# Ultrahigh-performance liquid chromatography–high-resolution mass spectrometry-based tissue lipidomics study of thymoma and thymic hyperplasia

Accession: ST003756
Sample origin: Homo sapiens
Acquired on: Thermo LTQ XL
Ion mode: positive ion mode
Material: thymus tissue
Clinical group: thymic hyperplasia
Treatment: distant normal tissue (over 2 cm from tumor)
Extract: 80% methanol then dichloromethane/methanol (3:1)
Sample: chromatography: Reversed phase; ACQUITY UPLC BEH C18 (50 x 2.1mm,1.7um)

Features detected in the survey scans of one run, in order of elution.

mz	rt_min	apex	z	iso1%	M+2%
943.561	9.48	5.5e3	-	-	-
786.125	9.48	5.5e3	-	-	-
197.154	9.48	5.0e3	-	-	-
787.296	9.48	4.9e3	2	125	-
916.619	9.48	4.6e3	-	-	-
805.570	9.48	4.5e3	-	-	-
787.904	9.48	4.1e3	-	-	-
793.046	9.48	3.8e3	-	-	-
174.690	9.48	3.7e3	-	-	-
808.578	9.50	5.7e4	1	41	-
902.566	9.50	3.3e4	1	60	14
785.603	9.50	7.6e3	2	65	-
786.902	9.50	7.0e3	2	70	-
842.578	9.50	6.4e3	-	-	-
786.281	9.50	6.3e3	-	-	-
786.990	9.50	5.9e3	3	104	-
786.930	9.50	5.3e3	-	-	-
787.835	9.50	4.8e3	-	-	-
786.050	9.50	3.8e3	-	-	-
794.750	9.50	3.7e3	-	-	-
196.778	9.51	1.2e4	-	-	-
786.340	9.51	1.1e4	2	103	-
196.903	9.51	9.9e3	-	-	-
582.591	9.51	8.1e3	-	-	-
787.776	9.51	8.0e3	1	36	-
786.307	9.51	7.2e3	-	-	-
786.206	9.51	6.6e3	-	-	-
786.272	9.51	6.5e3	1	79	-
429.168	9.51	6.3e3	-	-	-
788.993	9.51	5.8e3	-	-	-
789.203	9.51	4.7e3	-	-	-
786.155	9.51	4.7e3	-	-	-
786.138	9.51	4.4e3	-	-	-
786.005	9.51	4.3e3	-	-	-
618.001	9.51	4.3e3	-	-	-
789.010	9.51	3.9e3	-	-	-
787.221	9.51	3.7e3	-	-	-
840.571	9.53	4.2e4	-	-	-
692.520	9.53	1.4e4	-	-	-
786.821	9.53	1.1e4	1	69	-
874.571	9.53	1.0e4	1	41	-
821.578	9.53	9.5e3	1	43	-
786.358	9.53	9.4e3	-	-	-
787.734	9.53	9.4e3	-	-	-
787.804	9.53	7.9e3	-	-	-
198.696	9.53	7.6e3	-	-	-
797.586	9.53	7.1e3	2	145	-
786.882	9.53	6.4e3	2	100	-
787.876	9.53	6.3e3	-	-	-
786.067	9.53	5.2e3	3	229	-
787.043	9.53	4.1e3	3	127	-
412.777	9.53	4.1e3	-	-	-
198.701	9.53	4.0e3	-	-	-
786.081	9.53	4.0e3	-	-	-
785.641	9.53	4.0e3	3	111	-
780.234	9.53	3.7e3	-	-	-
786.660	9.54	3.8e4	1	66	19
196.652	9.54	2.2e4	-	-	-
786.713	9.54	2.1e4	1	45	-
196.817	9.54	1.3e4	-	-	-
593.567	9.54	1.3e4	-	-	-
786.368	9.54	1.2e4	2	70	-
788.559	9.54	1.2e4	1	45	-
970.553	9.54	1.0e4	1	43	-
273.493	9.54	1.0e4	-	-	-
786.128	9.54	6.1e3	1	63	-
786.889	9.54	5.8e3	2	110	-
787.922	9.54	4.2e3	-	-	-
488.392	9.54	3.7e3	-	-	-
787.760	9.56	9.3e3	1	46	-
942.557	9.56	8.5e3	-	-	-
789.167	9.56	8.1e3	1	49	-
786.346	9.56	7.5e3	2	104	-
786.289	9.56	7.5e3	2	152	-
786.976	9.56	6.1e3	2	151	-
786.951	9.56	5.8e3	3	90	-
738.542	9.56	5.6e3	-	-	-
786.110	9.56	4.8e3	-	-	-
787.904	9.56	4.7e3	-	-	-
750.589	9.56	3.9e3	-	-	-
787.946	9.56	3.6e3	-	-	-
841.574	9.57	2.0e4	-	-	-
786.786	9.57	1.1e4	2	49	-
786.228	9.57	7.1e3	-	-	-
786.858	9.57	7.0e3	1	70	-
787.865	9.57	6.0e3	-	-	-
787.782	9.57	5.2e3	-	-	-
787.884	9.57	4.9e3	-	-	-
786.246	9.59	6.4e3	-	-	-
592.564	9.61	2.5e4	-	-	-
786.743	9.61	1.2e4	-	-	-
786.371	9.61	8.6e3	2	53	-
787.464	9.61	8.0e3	-	-	-
550.626	9.61	7.4e3	-	-	-
745.620	9.62	1.3e4	1	42	-
787.514	9.62	7.4e3	-	-	-
786.838	9.62	6.9e3	-	-	-
786.263	9.62	5.0e3	-	-	-
786.327	9.62	4.7e3	2	85	-
564.543	9.62	4.4e3	-	-	-
768.492	9.64	6.7e3	-	-	-
769.516	9.64	5.8e3	-	-	-
718.568	9.64	5.4e3	-	-	-
768.615	9.66	6.9e3	-	-	-
786.545	9.67	3.4e4	1	48	33
609.602	9.67	6.5e3	-	-	-
787.426	9.67	5.6e3	-	-	-
786.796	9.67	5.2e3	-	-	-
628.516	9.67	4.1e3	-	-	-
906.500	9.67	3.9e3	-	-	-
748.584	9.69	6.1e4	1	38	-
660.554	9.69	2.2e4	1	50	-
658.538	9.69	2.0e4	1	45	-
786.710	9.69	8.3e3	-	-	-
769.598	9.69	6.2e3	-	-	-
811.655	9.69	4.3e3	-	-	-
740.518	9.69	4.1e3	-	-	-
972.783	9.69	3.9e3	-	-	-
769.628	9.69	3.9e3	-	-	-
856.524	9.70	5.7e3	1	60	-
729.604	9.70	5.6e3	-	-	-
786.396	9.70	4.8e3	-	-	-
791.533	9.70	4.5e3	-	-	-
192.141	9.70	4.1e3	-	-	-
750.600	9.72	2.3e4	1	42	-
787.579	9.72	2.3e4	-	-	-
577.482	9.72	7.0e3	-	-	-
972.492	9.72	5.7e3	1	67	-
577.495	9.72	5.4e3	-	-	-
628.502	9.72	4.7e3	-	-	-
794.565	9.74	7.5e4	1	47	11
540.533	9.74	1.9e4	1	30	-
768.584	9.74	1.5e4	1	54	-
884.519	9.74	8.1e3	1	49	-
768.605	9.74	8.0e3	1	57	-
627.498	9.74	5.5e3	-	-	-
773.659	9.74	4.0e3	-	-	-
688.585	9.75	2.7e4	1	40	-
686.569	9.75	2.4e4	1	48	-
644.595	9.75	2.1e4	1	42	-
768.519	9.75	1.6e4	1	46	-
728.601	9.75	1.3e4	-	-	-
585.590	9.75	7.5e3	1	49	-
789.544	9.75	7.4e3	-	-	-
768.632	9.75	4.7e3	-	-	-
814.608	9.75	4.7e3	-	-	-
768.476	9.75	4.6e3	-	-	-
768.531	9.77	1.9e4	-	-	-
196.811	9.77	1.1e4	-	-	-
790.530	9.77	1.1e4	-	-	-
794.774	9.77	4.6e3	-	-	-
596.522	9.77	4.4e3	-	-	-
758.604	9.79	1.2e4	1	57	-
685.557	9.79	5.8e3	-	-	-
712.585	9.80	2.3e4	-	-	-
820.617	9.80	8.8e3	1	46	-
212.149	9.82	5.0e3	-	-	-
796.617	9.84	2.3e4	1	46	16
684.554	9.84	1.0e4	-	-	-
882.603	9.84	7.4e3	1	52	-
760.603	9.84	4.2e3	-	-	-
624.554	9.85	4.8e3	1	57	-
713.588	9.87	7.2e3	-	-	-
150.112	9.87	5.4e3	-	-	-
115.122	9.89	5.9e4	-	-	-
784.583	9.89	1.5e4	1	57	-
384.934	9.89	8.0e3	-	-	-
822.633	9.89	6.6e3	1	66	-
112.075	9.89	4.0e3	-	-	-
776.614	9.91	3.4e4	1	39	-
568.564	9.92	3.9e3	-	-	-
159.149	9.94	4.5e3	-	-	-
125.070	9.94	4.0e3	-	-	-
826.628	9.96	7.9e3	1	59	-
778.620	9.96	4.4e3	-	-	-
650.570	9.96	4.3e3	-	-	-
196.154	9.98	5.5e3	-	-	-
640.621	10.00	1.1e4	1	40	-
122.096	10.00	5.8e3	-	-	-
718.573	10.03	7.0e4	1	33	7
118.086	10.07	7.3e4	-	-	-
198.690	10.07	5.2e3	-	-	-
838.614	10.07	3.7e3	-	-	-
776.556	10.11	1.2e4	-	-	-
836.614	10.12	6.3e4	1	40	-
744.578	10.12	4.6e4	-	-	-
770.567	10.12	3.0e4	1	41	10
752.556	10.12	1.7e4	-	-	-
684.226	10.12	1.4e4	1	67	52
196.814	10.12	7.7e3	-	-	-
714.540	10.12	6.8e3	1	47	-
795.605	10.12	4.7e3	-	-	-
790.608	10.12	4.5e3	-	-	-
790.584	10.12	4.0e3	-	-	-
684.157	10.14	5.8e3	1	57	-
812.678	10.14	4.5e3	-	-	-
682.361	10.14	4.0e3	-	-	-
552.533	10.16	9.8e3	1	29	-
744.599	10.16	8.8e3	-	-	-
744.507	10.16	6.0e3	1	38	-
597.589	10.16	4.0e3	-	-	-
745.584	10.17	1.9e4	1	28	-
685.232	10.17	1.0e4	1	34	-
794.602	10.17	9.5e3	-	-	-
753.558	10.17	8.6e3	-	-	-
685.171	10.17	7.1e3	-	-	-
745.600	10.17	6.9e3	-	-	-
688.213	10.17	6.0e3	-	-	-
740.263	10.17	5.9e3	1	68	52
777.559	10.17	5.7e3	-	-	-
766.532	10.19	1.4e4	1	54	-
838.628	10.19	1.4e4	1	46	17
198.695	10.19	7.4e3	-	-	-
790.607	10.19	5.5e3	-	-	-
429.171	10.19	4.7e3	-	-	-
794.769	10.19	4.7e3	-	-	-
186.140	10.19	4.1e3	-	-	-
684.180	10.21	1.1e4	-	-	-
603.506	10.21	9.0e3	1	61	47
948.492	10.21	7.1e3	1	51	-
273.493	10.21	5.7e3	-	-	-
604.503	10.21	4.3e3	-	-	-
171.053	10.21	3.6e3	-	-	-
744.524	10.22	1.3e4	1	44	-
196.810	10.22	9.4e3	-	-	-
793.565	10.22	8.6e3	-	-	-
812.547	10.22	8.5e3	-	-	-
812.643	10.22	8.4e3	-	-	-
812.580	10.22	5.8e3	1	55	-
716.234	10.22	5.6e3	1	41	-
790.594	10.22	4.9e3	-	-	-
690.201	10.22	4.9e3	-	-	-
603.521	10.22	4.5e3	-	-	-
1016.480	10.22	3.9e3	-	-	-
834.595	10.22	3.8e3	-	-	-
812.652	10.24	7.7e3	1	42	-
744.610	10.24	7.1e3	-	-	-
832.523	10.24	5.5e3	1	56	-
685.251	10.24	3.8e3	-	-	-
605.520	10.26	5.5e3	1	44	-
790.609	10.28	6.5e3	1	29	-
603.514	10.28	5.6e3	-	-	-
812.580	10.28	5.5e3	-	-	-
816.571	10.29	1.2e4	-	-	-
776.604	10.31	1.3e4	1	23	-
797.649	10.31	1.1e4	1	58	18
835.613	10.31	9.6e3	-	-	-
860.519	10.31	9.3e3	1	56	-
603.495	10.31	6.0e3	-	-	-
256.175	10.31	4.8e3	-	-	-
812.660	10.31	4.4e3	-	-	-
882.500	10.31	4.3e3	1	61	-
877.546	10.33	7.1e3	1	80	-
604.515	10.33	4.4e3	-	-	-
605.532	10.33	4.1e3	-	-	-
812.538	10.34	7.5e3	1	51	-
824.612	10.38	7.7e3	1	60	-
817.574	10.38	6.9e3	-	-	-
686.569	10.41	1.1e4	-	-	-
196.817	10.41	8.2e3	-	-	-
771.634	10.45	1.0e4	-	-	-
829.675	10.45	4.1e3	1	52	-
802.629	10.47	2.9e4	1	45	-
131.117	10.49	4.3e3	-	-	-
550.626	10.50	5.7e3	-	-	-
115.122	10.54	6.5e4	-	-	-
111.091	10.54	5.0e4	1	6	-
195.122	10.54	1.2e4	-	-	-
586.538	10.54	6.7e3	-	-	-
196.811	10.58	6.6e3	-	-	-
275.277	10.58	4.2e3	-	-	-
662.570	10.59	2.7e4	1	40	-
634.538	10.59	1.5e4	1	32	-
754.571	10.61	1.6e4	-	-	-
778.572	10.61	7.6e3	-	-	-
734.568	10.65	3.9e4	1	36	9
755.574	10.67	6.8e3	-	-	-
823.636	10.67	5.7e3	-	-	-
596.582	10.67	4.9e3	-	-	-
660.554	10.69	3.8e4	1	35	-
502.291	10.69	2.2e4	-	-	-
585.526	10.69	4.4e3	-	-	-
167.154	10.69	4.2e3	-	-	-
145.169	10.70	5.9e4	-	-	-
205.085	10.70	4.1e3	-	-	-
688.586	10.72	7.5e4	1	35	7
770.603	10.72	3.9e4	1	35	-
612.554	10.72	3.8e4	1	29	-
480.306	10.72	1.2e4	1	23	-
810.597	10.72	9.5e3	-	-	-
822.633	10.72	9.4e3	-	-	-
196.812	10.72	6.3e3	-	-	-
312.016	10.72	4.1e3	-	-	-
114.065	10.74	6.4e3	-	-	-
584.522	10.76	1.4e4	-	-	-
687.572	10.78	5.6e3	-	-	-
175.163	10.78	4.9e3	-	-	-
811.600	10.78	4.2e3	-	-	-
156.149	10.78	3.7e3	-	-	-
794.567	10.80	4.7e4	1	39	8
714.601	10.80	2.0e4	1	48	12
524.538	10.80	7.4e3	1	32	-
134.986	10.80	6.7e3	-	-	-
503.294	10.80	4.8e3	-	-	-
137.045	10.81	5.9e3	-	-	-
325.219	10.83	3.8e3	-	-	-
100.075	10.89	5.8e3	-	-	-
182.165	10.91	6.8e3	-	-	-
800.613	10.93	3.2e4	1	37	-
848.648	10.93	4.9e3	1	56	-
157.133	10.94	8.9e3	-	-	-
384.934	10.94	7.9e3	-	-	-
115.122	10.96	7.1e4	-	-	-
274.274	10.98	3.2e4	-	-	-
302.305	10.98	1.1e4	-	-	-
123.091	10.98	4.6e3	-	-	-
150.112	11.00	6.9e3	-	-	-
595.612	11.02	6.5e4	1	26	-
702.542	11.02	6.0e4	1	27	-
184.180	11.02	1.5e4	-	-	-
623.641	11.02	3.9e3	1	38	-
324.216	11.04	2.6e4	-	-	-
622.611	11.06	3.4e4	1	35	8
118.086	11.07	7.5e4	-	-	-
212.149	11.07	5.5e3	-	-	-
704.546	11.07	4.0e3	-	-	-
799.636	11.11	5.5e3	-	-	-
732.551	11.13	9.2e3	1	46	-
948.784	11.13	4.8e3	-	-	-
156.149	11.15	4.6e3	-	-	-
798.634	11.21	9.7e3	-	-	-
762.600	11.21	7.2e3	-	-	-
304.299	11.24	5.4e3	-	-	-
1080.736	11.24	4.2e3	1	66	-
115.122	11.26	6.7e4	-	-	-
478.291	11.26	4.6e4	1	17	-
615.494	11.26	2.0e4	1	43	8
104.106	11.26	2.0e4	-	-	-
631.467	11.26	6.9e3	1	38	-
125.070	11.26	4.1e3	-	-	-
782.565	11.28	4.6e3	-	-	-
738.600	11.28	4.1e3	1	52	-
663.475	11.30	6.6e3	1	49	-
548.254	11.31	4.5e3	-	-	-
610.565	11.33	3.8e3	-	-	-
610.516	11.37	4.6e3	-	-	-
638.546	11.37	3.7e3	-	-	-
689.490	11.41	5.1e3	1	47	-
664.568	11.41	4.4e3	-	-	-
641.509	11.44	1.6e4	1	40	-
657.483	11.44	7.7e3	1	37	-
688.605	11.46	6.7e3	1	46	-
692.615	11.46	3.6e3	-	-	-
636.585	11.48	4.5e3	1	41	-
704.556	11.50	7.5e3	-	-	-
664.618	11.50	3.8e3	-	-	-
754.573	11.52	3.4e4	1	36	10
664.609	11.52	6.4e3	1	48	-
636.581	11.52	6.4e3	1	29	-
636.531	11.52	6.1e3	1	42	-
636.539	11.52	6.1e3	-	-	-
102.128	11.52	5.6e3	-	-	-
664.561	11.52	5.1e3	1	60	-
824.647	11.52	5.0e3	-	-	-
780.587	11.57	7.0e3	-	-	-
198.691	11.61	4.5e3	-	-	-
612.610	11.63	7.9e3	-	-	-
878.567	11.65	3.6e3	1	44	-
763.569	11.66	3.7e3	-	-	-
759.568	11.66	3.7e3	-	-	-
611.607	11.68	2.2e4	-	-	-
759.603	11.70	1.1e4	1	53	-
759.590	11.70	6.1e3	-	-	-
759.702	11.70	4.4e3	1	46	-
946.766	11.72	6.6e3	-	-	-
760.605	11.72	4.6e3	-	-	-
975.801	11.72	4.4e3	-	-	-
762.638	11.73	1.9e4	1	28	-
690.601	11.73	1.3e4	1	41	-
762.575	11.73	9.0e3	1	58	-
829.597	11.75	1.3e4	1	43	18
781.616	11.75	5.9e3	1	64	-
763.627	11.75	5.2e3	-	-	-
662.569	11.77	1.2e4	1	53	-
974.798	11.77	8.0e3	-	-	-
864.643	11.77	4.6e3	-	-	-
947.770	11.79	4.8e3	-	-	-
196.807	11.80	9.3e3	-	-	-
811.595	11.80	5.9e3	-	-	-
788.532	11.80	5.0e3	-	-	-
919.686	11.80	4.7e3	-	-	-
759.672	11.82	1.1e4	-	-	-
812.640	11.82	4.4e3	-	-	-
789.552	11.82	4.2e3	-	-	-
788.579	11.84	2.2e4	-	-	-
789.678	11.84	4.7e3	-	-	-
788.758	11.84	4.2e3	-	-	-
882.632	11.84	4.2e3	-	-	-
788.438	11.84	3.9e3	-	-	-
814.674	11.86	1.7e4	1	14	-
